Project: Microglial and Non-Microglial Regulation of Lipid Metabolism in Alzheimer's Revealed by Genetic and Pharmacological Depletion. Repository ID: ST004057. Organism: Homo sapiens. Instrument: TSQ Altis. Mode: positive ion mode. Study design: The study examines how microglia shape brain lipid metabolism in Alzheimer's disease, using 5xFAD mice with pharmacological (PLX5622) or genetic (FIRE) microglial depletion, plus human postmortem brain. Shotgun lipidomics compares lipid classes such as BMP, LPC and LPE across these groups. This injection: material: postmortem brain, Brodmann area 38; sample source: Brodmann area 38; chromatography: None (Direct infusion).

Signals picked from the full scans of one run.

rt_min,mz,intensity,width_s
5.44,616.8,3.3e5,18
5.44,966.6,3.1e5,34
5.45,778.3,5.1e5,21
5.45,897.7,4.8e5,4
5.45,730.3,4.7e5,279
5.45,962.8,4.3e5,9
5.45,809.6,4.1e5,36
5.45,649.7,3.3e5,9
5.45,827.8,2.9e5,6
5.45,613.2,2.9e5,6
5.46,669.1,4.5e5,15
5.46,970.5,4.2e5,15
5.46,838.8,3.4e5,16
5.46,635.7,3.4e5,56
5.46,647.7,3.3e5,25
5.46,858.5,3.1e5,276
5.48,704.3,4.2e5,14
5.48,733.1,4.1e5,5
5.48,655.2,3.8e5,23
5.48,647.3,3.6e5,22
5.48,992.6,3.2e5,15
5.49,702.0,4.4e5,8
5.49,689.3,3.6e5,30
5.49,940.6,3.3e5,22
5.49,642.5,3.1e5,19
5.50,860.9,3.7e5,14
5.50,678.1,3.5e5,22
5.50,720.9,3.4e5,303
5.50,867.5,3.2e5,31
5.50,898.3,3.1e5,46
5.50,732.4,3.0e5,7
5.52,701.5,5.4e5,9
5.52,621.2,4.5e5,31
5.52,773.8,3.4e5,6
5.52,719.5,3.4e5,12
5.52,901.6,3.3e5,20
5.53,672.8,4.2e5,18
5.53,864.6,4.2e5,16
5.53,637.1,3.8e5,5
5.53,926.2,3.6e5,26
